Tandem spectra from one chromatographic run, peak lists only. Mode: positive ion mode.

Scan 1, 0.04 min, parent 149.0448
73.0474=40
75.0267=25
91.0578=100
93.0373=41
115.9699=21
116.9663=9
121.0286=50
121.0378=9
138.9864=13
149.0447=50

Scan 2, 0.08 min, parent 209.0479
58.9827=11
139.9677=12
142.9661=15
143.9652=19
185.9273=19
203.9384=100
209.0481=30

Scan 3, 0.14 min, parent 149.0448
65.0393=9
73.0473=41
75.0267=30
91.0578=100
93.0374=56
115.9704=19
116.9660=18
121.0284=25
121.0384=9
149.0444=38

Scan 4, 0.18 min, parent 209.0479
90.9920=11
203.9382=100
209.0478=19

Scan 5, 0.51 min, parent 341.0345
69.0340=6
91.0575=7
130.9819=47
180.9966=7
198.9874=5
199.0080=100
221.8203=12
227.0036=21
294.9695=3
330.7015=3

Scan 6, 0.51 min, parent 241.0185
69.0342=10
73.8885=2
116.9660=6
130.9818=32
144.9975=100
168.0130=3
195.0125=9
213.0236=73
223.0605=8
236.0399=3

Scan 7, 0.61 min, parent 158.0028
72.0812=4
74.0605=2
78.9974=7
97.0079=35
106.9921=20
113.0596=5
120.0238=1
125.0026=100
130.9818=1
148.0185=3

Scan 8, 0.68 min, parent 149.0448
65.0392=19
73.0473=45
75.0266=23
86.1042=10
91.0579=100
93.0374=52
121.0284=48
121.0385=15
121.0649=22
149.0448=57

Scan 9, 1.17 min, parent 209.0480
60.4824=22
111.9492=23
133.0643=25
203.9375=100

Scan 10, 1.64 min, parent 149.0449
65.0393=17
73.0474=46
75.0269=23
91.0582=100
93.0374=61
115.9703=32
121.0287=52
121.0650=43
138.9861=16
149.0444=59

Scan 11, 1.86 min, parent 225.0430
172.0062=13
179.0712=10
225.0424=100

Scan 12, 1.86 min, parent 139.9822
74.0968=3
80.9456=23
87.1067=2
87.9435=2
95.9986=2
98.9560=6
116.9663=100
139.9822=54

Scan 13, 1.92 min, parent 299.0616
91.0577=4
218.8266=36
223.0858=11
249.1012=6
266.9983=7
267.1117=31
281.0518=7
283.0300=21
285.0272=14
299.0612=100

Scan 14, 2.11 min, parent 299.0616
169.0756=3
185.0712=8
211.0868=10
221.0682=8
223.0863=39
249.1018=10
267.1125=100
283.0299=5
285.0273=3
299.0613=26

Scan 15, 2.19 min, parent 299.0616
91.0575=4
185.0704=5
211.0855=6
223.0864=42
249.1024=11
267.1126=100
281.0490=2
283.0299=7
285.0275=3
299.0617=41

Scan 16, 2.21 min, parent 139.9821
74.0969=3
80.9455=21
84.1175=2
98.9561=7
102.8969=2
111.9688=3
116.9661=100
122.0616=2
139.9822=48

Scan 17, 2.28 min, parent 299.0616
185.0709=6
211.0862=7
220.2357=2
220.2547=2
223.0865=33
249.1027=13
267.1126=100
283.0313=4
285.0292=2
299.0613=25

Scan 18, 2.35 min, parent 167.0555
55.9378=26
77.0545=29
93.0700=31
107.0858=59
116.9659=34
121.0648=37
121.0838=27
167.0556=100

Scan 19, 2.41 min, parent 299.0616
185.0708=4
211.0868=10
220.8670=5
220.8932=4
223.0867=28
249.1017=12
267.1127=100
281.0923=4
283.0294=7
299.0616=35

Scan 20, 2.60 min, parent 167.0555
74.9844=39
79.0547=75
83.0492=52
93.0701=72
107.0857=50
116.9652=57
121.0847=84
121.1007=87
149.0589=50
167.0550=100

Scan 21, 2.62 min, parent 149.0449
65.0393=14
73.0473=43
75.0270=22
91.0582=100
93.0372=62
93.0700=22
115.9705=23
116.9664=14
121.0287=47
149.0448=41

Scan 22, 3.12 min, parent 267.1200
80.0498=7
221.1057=5
223.0866=5
224.8866=13
224.9112=7
248.0915=9
267.1195=100

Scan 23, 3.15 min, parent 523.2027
62.9823=100
189.1176=6
208.0084=45
210.8390=5
258.0601=13
284.0867=96
457.2826=7

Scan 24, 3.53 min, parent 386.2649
74.0970=100
74.9266=5
82.9160=6
168.1012=12
226.0318=6

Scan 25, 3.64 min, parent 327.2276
57.0706=10
74.0970=100
169.0755=8
183.0555=6
221.0706=10
238.0743=15
263.0807=25
279.0754=7
281.0917=9
309.0860=31

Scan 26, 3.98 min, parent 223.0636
67.0548=27
71.0860=25
73.0473=36
91.0577=64
99.0803=28
107.0856=24
112.0522=21
135.0340=25
209.0110=23
223.0641=100

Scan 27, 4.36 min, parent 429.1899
116.0483=6
133.0648=100
134.8353=5
139.0539=6
143.1331=6
218.1812=13
218.2074=58
249.2074=6
303.3365=9
356.2170=6

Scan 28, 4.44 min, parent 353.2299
61.0112=8
120.0809=6
206.9373=6
213.9896=6
259.1435=14
305.1498=14
353.2297=100

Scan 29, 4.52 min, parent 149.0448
65.0392=25
65.9350=13
73.0473=54
75.0268=32
89.1160=12
91.0580=100
93.0370=49
121.0289=81
121.0377=18
149.0451=68

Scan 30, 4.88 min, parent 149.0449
65.0393=13
73.0473=35
75.0266=19
91.0579=100
93.0368=39
93.0703=13
121.0285=54
121.0393=16
149.0442=47

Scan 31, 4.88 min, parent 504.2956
57.0705=10
70.9064=2
74.0970=100
133.0652=11
219.0666=6
219.0934=10
240.1490=2
297.1336=2
303.3200=2

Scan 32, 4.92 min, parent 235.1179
151.0241=13
155.0190=46
156.9984=13
169.0346=85
171.0138=100
183.0503=28
197.0659=86
199.0452=49
225.0971=76
227.0764=28

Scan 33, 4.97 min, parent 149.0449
73.0473=46
75.0267=30
75.9089=12
90.9239=11
91.0578=100
93.0368=49
106.1121=11
121.0290=73
121.0382=15
149.0450=42

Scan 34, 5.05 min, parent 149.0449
62.9600=10
65.0392=19
73.0474=35
75.0267=25
91.0579=100
93.0368=37
121.0290=47
121.0381=13
121.0653=10
149.0449=41

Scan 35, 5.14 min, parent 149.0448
65.0391=30
73.0473=35
75.0265=26
91.0578=100
93.0368=47
121.0289=94
121.0387=22
149.0452=56

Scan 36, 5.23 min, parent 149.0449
65.0392=22
73.0472=34
75.0265=23
81.9367=15
91.0578=100
93.0369=46
93.0705=12
121.0286=61
121.0392=24
149.0447=51

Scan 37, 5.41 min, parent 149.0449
65.0391=26
73.0472=38
75.0266=18
91.0579=100
93.0374=52
121.0287=72
121.0383=14
149.0443=55

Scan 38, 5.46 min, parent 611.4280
53.9795=3
102.9135=3
218.9566=24
218.9837=11
303.3140=4
317.2086=100

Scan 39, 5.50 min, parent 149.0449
65.0392=21
73.0473=41
75.0267=22
91.0577=100
92.0901=9
93.0367=36
109.9452=12
121.0284=90
121.0388=18
149.0450=45

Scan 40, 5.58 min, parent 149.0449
65.0393=26
73.0471=37
75.0265=19
79.9838=13
91.0579=100
93.0367=44
121.0283=93
121.0386=23
149.0446=39

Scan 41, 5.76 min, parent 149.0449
65.0393=28
73.0474=42
75.0267=30
91.0579=100
93.0368=41
111.0443=12
121.0286=83
121.0388=21
126.8262=12
149.0450=52

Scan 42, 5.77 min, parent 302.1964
169.0347=45
171.0138=34
197.0660=68
199.0452=31
223.1178=40
225.0971=74
237.1333=27
251.1492=75
253.1284=46
279.1807=100

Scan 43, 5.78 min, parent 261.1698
169.0345=97
171.0138=70
195.0866=28
197.0659=100
199.0451=50
223.1179=51
225.0970=89
227.0764=29
251.1491=60
253.1282=35

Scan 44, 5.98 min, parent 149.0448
65.0392=40
69.8995=14
73.0473=44
75.0266=20
91.0577=100
93.0376=35
93.0700=18
121.0284=96
121.0372=14
149.0448=43

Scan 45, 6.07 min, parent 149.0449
65.0391=40
73.0473=48
75.0268=18
87.1160=21
91.0579=100
93.0369=30
121.0289=98
121.0378=27
149.0448=50

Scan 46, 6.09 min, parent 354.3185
61.0110=53
62.9903=16
71.0861=24
75.0266=26
77.0058=18
79.0215=82
93.0371=67
95.0162=100
117.0731=56
131.0886=55

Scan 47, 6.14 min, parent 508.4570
57.0705=10
74.0970=100
123.0242=5
150.1750=3
153.9494=3
256.7179=3
433.3510=3

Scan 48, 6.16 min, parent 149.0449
73.0470=49
75.0267=48
91.0576=100
93.0371=50
121.0284=48
149.0443=36

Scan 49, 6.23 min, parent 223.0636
51.9224=7
73.0469=9
91.0572=14
218.2187=100
223.0633=19

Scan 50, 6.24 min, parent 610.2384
57.0705=11
74.0970=100
93.0240=6
108.8624=5
267.9616=5
303.3239=7
554.4860=6

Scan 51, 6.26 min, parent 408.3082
81.0191=100
94.0267=43
108.0422=9
136.0729=9
164.1047=12
178.1205=10
206.1514=9
221.1741=9
232.2741=7
250.1777=37

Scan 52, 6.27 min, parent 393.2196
165.0365=7
195.0402=5
223.9379=11
307.1349=17
309.1515=31
311.1674=11
325.1484=6
327.1606=20
329.1773=100
347.1884=43

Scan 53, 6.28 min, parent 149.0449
66.0504=59
91.0578=78
121.0281=100

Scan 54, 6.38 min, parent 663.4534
55.0284=5
57.0705=18
303.3251=4
327.0778=34
328.7031=4
383.1400=46
439.2030=62
495.2656=100
551.3281=44
607.3907=7

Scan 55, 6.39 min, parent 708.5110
57.0705=13
219.2116=44
327.0782=20
383.1389=33
439.2036=51
495.2656=100
551.3278=65
607.3914=34
645.0701=6
663.4464=12

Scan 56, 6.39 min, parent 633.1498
117.0767=4
217.7583=11
303.3144=7
487.7830=4
633.1502=100

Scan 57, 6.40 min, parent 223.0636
59.7480=15
89.7259=14
93.6059=14
97.7085=15
123.3596=15
147.5223=14
207.0340=20
218.3735=100
218.4005=62
223.0627=40

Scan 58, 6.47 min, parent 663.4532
55.0279=3
57.0706=25
147.1167=2
251.0456=4
327.0778=42
383.1404=55
439.2030=70
495.2655=100
551.3278=37
607.3904=7

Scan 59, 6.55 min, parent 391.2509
253.0739=56
255.0535=52
269.0688=58
281.1052=79
285.0635=67
297.1002=95
313.0949=100
323.1520=64
339.1470=65
391.2511=85

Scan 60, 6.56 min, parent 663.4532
55.0281=4
57.0706=25
251.0464=4
307.1098=2
327.0776=43
383.1403=50
439.2029=64
495.2658=100
551.3279=39
607.3901=9

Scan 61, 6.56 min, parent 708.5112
55.0281=3
57.0705=14
327.0778=20
383.1408=43
439.2030=54
495.2655=100
551.3279=61
607.2860=3
607.3917=38
663.4523=11

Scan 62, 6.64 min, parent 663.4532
55.0563=4
57.0705=30
327.0782=47
383.1401=62
418.7347=6
439.2040=78
495.1912=8
495.2658=100
551.3284=53
607.3862=14

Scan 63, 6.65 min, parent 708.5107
57.0703=18
303.3195=7
327.0769=27
383.1417=50
439.2020=62
495.2652=100
551.3286=61
607.3922=43
660.1609=7
663.4502=12

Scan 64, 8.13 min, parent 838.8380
90.9771=47
152.9623=3
158.9642=41
226.9259=5
226.9514=100
294.9379=6
362.9263=23
430.9106=7
475.3794=3
583.4365=3

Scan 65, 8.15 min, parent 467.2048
51.9106=4
62.9824=32
114.8668=4
198.9647=90
242.9547=40
303.3285=14
311.0893=47
317.9319=4
355.0799=70
467.2055=100

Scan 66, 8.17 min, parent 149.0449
65.0393=38
73.0474=59
81.0093=23
91.0576=100
93.0372=33
121.0280=75
149.0447=47

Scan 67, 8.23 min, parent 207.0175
74.9384=2
102.9568=2
115.9643=100
116.9721=10
133.9747=54
148.0867=2
156.9907=5
165.1134=4
165.9913=5
184.0015=16

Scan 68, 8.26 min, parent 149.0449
65.0393=25
73.0472=56
75.0266=38
91.0579=100
93.0366=72
93.0540=20
121.0285=97
121.0393=20
149.0449=56

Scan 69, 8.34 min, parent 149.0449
65.0392=26
73.0471=32
75.0268=19
91.0580=100
93.0364=39
121.0287=65
131.9741=14
149.0441=39

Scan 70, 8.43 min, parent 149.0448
73.0473=44
74.0782=15
91.0578=100
93.0368=38
107.9064=14
113.9643=14
115.9702=19
121.0286=68
131.9748=15
149.0450=32

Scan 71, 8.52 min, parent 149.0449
65.0392=16
72.9377=17
73.0473=26
75.0268=17
91.0577=100
93.0368=35
113.9638=23
115.9701=19
121.0286=54
149.0447=41

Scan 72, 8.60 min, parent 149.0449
73.0473=40
75.0264=25
91.0580=100
93.0367=39
107.9061=22
113.9638=24
115.9701=34
121.0286=44
121.0388=19
149.0448=49

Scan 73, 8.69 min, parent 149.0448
65.0392=26
73.0475=58
75.0267=37
91.0579=100
93.0370=41
107.9060=21
115.9701=42
121.0284=46
143.9272=28
149.0447=51

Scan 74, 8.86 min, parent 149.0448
65.0391=15
73.0472=40
75.0267=31
91.0578=100
93.0368=40
115.9700=28
116.9665=20
121.0284=44
121.0392=16
149.0443=51

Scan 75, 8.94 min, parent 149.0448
65.0391=16
73.0473=47
75.0265=17
91.0579=100
93.0372=52
115.9701=24
116.9670=15
121.0288=49
121.0382=12
149.0440=51

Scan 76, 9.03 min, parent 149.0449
65.0390=12
73.0473=32
75.0265=24
91.0578=100
93.0374=44
107.9059=17
115.9700=27
116.9664=12
121.0286=38
149.0447=51

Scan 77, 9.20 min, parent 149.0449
65.0392=13
73.0474=27
75.0267=19
91.0578=100
93.0374=41
115.9698=18
116.9662=13
121.0284=37
143.9270=12
149.0447=46

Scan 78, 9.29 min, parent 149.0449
65.0392=14
73.0474=42
75.0268=28
91.0579=100
93.0373=53
115.9703=22
116.9666=13
121.0285=43
143.9269=12
149.0450=48

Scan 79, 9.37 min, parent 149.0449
65.0391=10
73.0475=41
75.0266=32
91.0578=100
93.0371=43
115.9703=24
121.0291=41
121.0380=11
138.9864=10
149.0441=48

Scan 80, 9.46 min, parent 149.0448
73.0474=47
75.0266=25
91.0577=100
93.0371=59
115.9700=21
116.9656=11
121.0284=34
121.0396=17
136.0017=11
149.0443=56

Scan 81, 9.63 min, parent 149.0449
73.0475=44
75.0267=23
91.0578=100
93.0374=44
107.9058=13
115.9699=13
121.0286=41
121.0389=13
138.9858=12
149.0444=45

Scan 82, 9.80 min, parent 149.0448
65.0391=17
73.0474=44
75.0268=22
91.0578=100
93.0370=55
107.9061=11
115.9703=17
121.0285=44
121.0387=14
149.0445=45

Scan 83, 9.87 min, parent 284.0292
109.1319=14
151.1363=13
245.2990=14
268.0006=16
269.9742=100

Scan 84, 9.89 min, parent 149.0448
73.0474=46
75.0266=18
91.0577=100
93.0374=46
115.9701=23
121.0284=41
121.0387=13
149.0443=45

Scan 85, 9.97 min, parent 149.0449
65.0392=11
73.0475=37
75.0267=24
91.0577=100
93.0373=52
115.9701=20
121.0289=33
121.0379=9
138.9861=10
149.0446=54

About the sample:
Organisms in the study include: Botrytis cinerea, Bacillus subtilis
MS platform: Q Exactive HF
Study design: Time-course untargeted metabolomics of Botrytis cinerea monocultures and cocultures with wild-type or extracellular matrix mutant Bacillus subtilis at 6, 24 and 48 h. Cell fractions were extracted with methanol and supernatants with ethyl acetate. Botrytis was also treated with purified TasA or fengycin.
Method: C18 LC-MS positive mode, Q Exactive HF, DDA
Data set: Botrytis-Bacillus - Interaction
